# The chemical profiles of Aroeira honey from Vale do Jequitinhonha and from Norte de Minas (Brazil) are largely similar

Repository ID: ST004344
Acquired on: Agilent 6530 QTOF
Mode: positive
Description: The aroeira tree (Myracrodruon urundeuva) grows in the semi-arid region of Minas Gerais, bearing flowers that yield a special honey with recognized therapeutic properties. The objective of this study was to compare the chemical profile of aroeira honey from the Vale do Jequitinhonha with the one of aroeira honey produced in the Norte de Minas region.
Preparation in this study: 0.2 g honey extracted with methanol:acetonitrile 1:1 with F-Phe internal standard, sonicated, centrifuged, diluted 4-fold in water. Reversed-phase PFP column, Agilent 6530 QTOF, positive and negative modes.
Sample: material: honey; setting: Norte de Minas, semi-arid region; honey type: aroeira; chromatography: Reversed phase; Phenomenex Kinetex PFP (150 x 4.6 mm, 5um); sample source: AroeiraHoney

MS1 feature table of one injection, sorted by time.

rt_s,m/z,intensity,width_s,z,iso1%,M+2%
537,151.075,2.5e3,4,-,-,-
537,339.092,1.1e3,4,-,-,-
538,161.060,1.5e3,6,-,-,-
538,108.081,1.3e3,16,-,-,-
538,257.094,1.3e3,4,-,-,-
538,118.065,3.3e3,5,-,-,-
538,351.132,2.4e3,6,-,-,-
538,450.245,1.1e3,3,-,-,-
538,167.067,1.0e3,6,-,-,-
539,117.058,3.2e3,3,-,-,-
539,351.135,3.0e3,7,-,-,-
539,279.061,2.6e3,6,-,-,-
539,128.051,1.7e3,6,-,-,-
539,264.125,1.2e3,4,-,-,-
539,127.037,1.1e3,4,-,-,-
539,393.120,1.1e3,4,-,-,-
539,480.254,1.0e3,5,-,-,-
539,255.091,2.7e3,5,-,-,-
539,387.169,2.6e3,4,-,-,-
539,261.039,1.8e3,5,-,-,-
539,243.024,1.7e3,4,-,-,-
539,104.049,1.6e3,3,-,-,-
539,477.238,1.6e3,3,-,-,-
539,581.317,1.6e3,3,1,44,-
539,241.104,1.5e3,5,-,-,-
539,509.172,1.4e3,3,-,-,-
539,393.176,1.3e3,4,-,-,-
539,225.060,1.3e3,4,-,-,-
539,172.103,1.1e3,3,-,-,-
540,209.085,5.1e3,4,1,15,-
540,513.213,3.9e3,3,-,-,-
540,325.073,3.8e3,4,-,-,-
540,243.090,3.8e3,5,-,-,-
540,127.007,3.3e3,3,-,-,-
540,409.153,3.3e3,6,-,-,-
540,436.237,3.1e3,4,-,-,-
540,445.265,3.0e3,3,-,-,-
540,265.071,2.9e3,5,-,-,-
540,247.095,2.9e3,4,1,29,46
540,279.057,2.5e3,3,-,-,-
540,218.118,2.4e3,8,-,-,-
540,478.234,2.1e3,3,-,-,-
540,221.116,1.8e3,6,-,-,-
540,181.107,1.7e3,4,-,-,-
540,323.029,1.6e3,3,-,-,-
540,207.114,1.5e3,5,-,-,-
540,455.210,1.4e3,3,-,-,-
540,281.055,1.4e3,4,-,-,-
540,178.065,1.4e3,4,-,-,-
540,431.211,1.2e3,3,-,-,-
540,131.162,4.6e3,15,-,-,-
540,195.157,4.5e3,5,-,-,-
540,190.112,3.5e3,4,2,28,-
540,321.032,2.8e3,4,-,-,-
540,111.081,2.3e3,5,-,-,-
540,469.198,1.9e3,4,-,-,-
540,244.942,1.8e3,33,-,-,-
540,303.104,1.7e3,4,-,-,-
540,541.223,1.7e3,4,-,-,-
540,121.100,1.4e3,2,-,-,-
540,194.118,1.1e3,15,-,-,-
541,239.125,2.9e3,3,-,-,-
541,449.195,2.1e3,4,-,-,-
541,143.001,1.9e3,6,-,-,-
541,279.161,1.4e3,14,-,-,-
541,217.105,1.1e3,12,-,-,-
541,124.992,1.1e3,6,-,-,-
541,161.095,1.1e3,5,-,-,-
541,317.116,1.4e3,7,-,-,-
542,333.144,5.0e3,5,1,18,-
542,261.111,2.7e3,5,-,-,-
542,133.099,1.5e3,6,-,-,-
542,119.088,1.3e3,7,-,-,-
542,271.085,3.3e3,3,-,-,-
542,325.271,1.2e3,6,-,-,-
543,363.163,3.1e3,4,-,-,-
543,281.138,1.6e3,3,-,-,-
543,129.103,1.1e3,14,-,-,-
543,331.128,1.4e3,5,-,-,-
544,285.160,1.5e3,7,-,-,-
544,170.997,1.4e3,14,-,-,-
544,152.981,1.2e3,10,-,-,-
544,299.102,3.6e3,4,-,-,-
544,263.140,1.8e3,5,-,-,-
544,265.026,1.5e3,14,-,-,-
544,161.061,1.4e3,7,-,-,-
544,179.068,1.1e3,9,-,-,-
544,216.979,1.1e3,14,-,-,-
545,275.146,2.6e3,6,-,-,-
545,266.096,1.2e3,2,-,-,-
546,276.159,2.3e3,4,-,-,-
546,284.105,2.0e3,6,-,-,-
546,195.093,1.4e3,4,-,-,-
546,267.120,4.0e3,5,1,27,-
546,215.127,1.7e3,5,-,-,-
546,265.022,1.1e3,11,-,-,-
547,334.108,2.5e3,11,-,-,-
547,381.146,2.4e3,15,-,-,-
547,167.108,2.2e3,5,-,-,-
547,305.152,2.2e3,4,-,-,-
